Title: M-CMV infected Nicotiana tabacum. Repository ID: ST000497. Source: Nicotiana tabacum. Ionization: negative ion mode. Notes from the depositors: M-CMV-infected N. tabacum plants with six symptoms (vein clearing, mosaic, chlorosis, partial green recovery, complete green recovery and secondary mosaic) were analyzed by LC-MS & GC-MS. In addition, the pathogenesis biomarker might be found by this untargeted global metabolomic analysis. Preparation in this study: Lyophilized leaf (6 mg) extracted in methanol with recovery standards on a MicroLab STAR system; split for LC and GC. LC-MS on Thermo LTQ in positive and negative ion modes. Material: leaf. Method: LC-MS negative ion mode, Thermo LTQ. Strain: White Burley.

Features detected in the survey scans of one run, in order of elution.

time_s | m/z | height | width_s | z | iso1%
265 | 825.4 | 5.2e3 | 2 | 1 | 46
267 | 329.3 | 6.4e4 | 2 | 1 | 19
271 | 311.2 | 7.7e3 | 2 | 1 | 25
275 | 341.3 | 4.9e3 | 2 | 1 | 24
276 | 309.1 | 2.7e4 | 2 | 1 | 19
279 | 309.2 | 4.0e4 | 2 | 1 | 20
283 | 715.1 | 6.9e3 | 2 | 1 | 35
285 | 293.2 | 2.1e5 | 2 | 1 | 19
285 | 377.0 | 1.3e4 | 2 | 1 | 25
285 | 586.9 | 1.3e4 | 1 | 1 | 29
285 | 305.1 | 5.8e3 | 2 | 1 | 25
287 | 309.2 | 1.6e4 | 2 | 1 | 23
290 | 311.2 | 1.6e4 | 2 | 1 | 18
290 | 447.3 | 1.2e4 | 2 | 1 | 26
293 | 311.2 | 2.0e4 | 2 | 1 | 20
294 | 423.3 | 5.7e3 | 2 | 1 | 24
295 | 309.3 | 1.8e4 | 2 | 1 | 21
297 | 291.2 | 8.0e3 | 2 | - | -
298 | 190.2 | 4.1e5 | 2 | 1 | 10
298 | 189.2 | 7.4e4 | 2 | - | -
298 | 188.3 | 8.3e3 | 2 | - | -
299 | 226.2 | 1.5e4 | 2 | 1 | 21
300 | 171.1 | 7.4e3 | 3 | - | -
301 | 250.3 | 5.4e3 | 3 | - | -
302 | 311.3 | 1.1e4 | 4 | 1 | 23
302 | 337.2 | 8.9e3 | 2 | 1 | 26
302 | 292.1 | 7.2e3 | 2 | - | -
302 | 428.7 | 6.4e3 | 3 | - | -
302 | 309.3 | 6.4e3 | 3 | 1 | 32
302 | 307.3 | 6.2e3 | 2 | 1 | 27
302 | 365.4 | 6.0e3 | 2 | 1 | 29
303 | 277.2 | 9.8e3 | 2 | - | -
303 | 299.1 | 7.0e3 | 3 | - | -
304 | 447.2 | 1.5e4 | 3 | 1 | 41
305 | 447.3 | 2.9e4 | 4 | 1 | 21
306 | 365.3 | 9.7e3 | 2 | 1 | 22
306 | 437.3 | 8.1e3 | 2 | 1 | 23
307 | 194.1 | 6.3e3 | 2 | 1 | 17
307 | 293.3 | 1.4e5 | 2 | 1 | 19
307 | 291.3 | 6.3e4 | 2 | - | -
308 | 277.2 | 1.4e4 | 2 | - | -
308 | 699.2 | 5.2e3 | 2 | 1 | 30
310 | 607.2 | 1.1e4 | 2 | 1 | 29
312 | 263.3 | 8.7e3 | 3 | - | -
312 | 295.4 | 4.6e4 | 2 | 1 | 22
312 | 321.3 | 3.1e4 | 2 | 1 | 20
312 | 293.3 | 2.8e4 | 2 | 1 | 29
312 | 593.2 | 6.4e3 | 2 | 1 | 29
312 | 635.1 | 5.7e3 | 3 | 1 | 43
312 | 413.0 | 1.6e4 | 2 | 1 | 32
312 | 691.4 | 5.0e3 | 2 | 1 | 34
312 | 457.9 | 4.6e3 | 1 | - | -
313 | 456.6 | 1.8e4 | 2 | - | -
313 | 633.2 | 1.2e4 | 2 | 1 | 33
313 | 775.5 | 8.2e3 | 2 | 1 | 35
313 | 596.5 | 1.3e4 | 1 | 1 | 45
313 | 222.4 | 1.2e4 | 1 | - | -
314 | 319.3 | 6.0e3 | 2 | 1 | 31
314 | 621.1 | 1.1e5 | 2 | 1 | 26
314 | 199.2 | 6.0e4 | 2 | 1 | 15
314 | 927.3 | 4.1e4 | 2 | - | -
314 | 699.1 | 1.3e4 | 2 | 1 | 43
314 | 551.1 | 4.7e3 | 2 | 1 | 28
316 | 277.3 | 4.0e4 | 2 | 1 | 23
316 | 385.3 | 2.2e4 | 2 | 1 | 27
316 | 355.3 | 5.2e3 | 2 | - | -
317 | 249.3 | 1.5e4 | 2 | - | -
317 | 725.6 | 7.1e3 | 2 | 1 | 49
317 | 655.6 | 4.8e3 | 2 | - | -
317 | 265.2 | 1.3e5 | 2 | 1 | 15
317 | 297.3 | 7.5e4 | 2 | 1 | 19
317 | 359.0 | 1.7e4 | 2 | 1 | 20
317 | 593.1 | 9.2e3 | 2 | 1 | 16
317 | 307.3 | 6.1e3 | 2 | 1 | 29
318 | 112.0 | 5.4e4 | 330 | - | -
318 | 900.9 | 7.2e3 | 3 | - | -
318 | 185.1 | 2.1e4 | 100 | - | -
318 | 321.3 | 1.5e4 | 2 | 1 | 22
318 | 238.5 | 9.8e3 | 1 | - | -
318 | 663.0 | 7.9e3 | 4 | 1 | 47
318 | 932.9 | 4.7e3 | 2 | - | -
319 | 635.1 | 1.9e5 | 2 | 1 | 25
319 | 551.2 | 8.8e3 | 2 | - | -
319 | 398.8 | 4.8e3 | 3 | 1 | 26
319 | 213.3 | 5.3e5 | 2 | 1 | 12
319 | 947.0 | 7.2e3 | 2 | 1 | 61
319 | 629.5 | 4.6e3 | 4 | - | -
320 | 293.3 | 5.7e4 | 2 | 1 | 17
320 | 250.4 | 5.6e3 | 5 | - | -
320 | 299.4 | 1.9e4 | 2 | 1 | 26
320 | 291.3 | 1.4e4 | 2 | - | -
320 | 914.5 | 8.6e3 | 16 | - | -
320 | 263.3 | 5.1e3 | 2 | 1 | 29
320 | 845.6 | 5.0e3 | 3 | 1 | 62
320 | 323.4 | 4.7e3 | 5 | 1 | 20
321 | 311.3 | 2.2e5 | 2 | 1 | 20
321 | 373.0 | 4.9e4 | 2 | 1 | 21
321 | 613.4 | 2.4e4 | 2 | 1 | 49
321 | 593.3 | 1.9e4 | 3 | 1 | 29
321 | 642.9 | 1.3e4 | 2 | 1 | 43
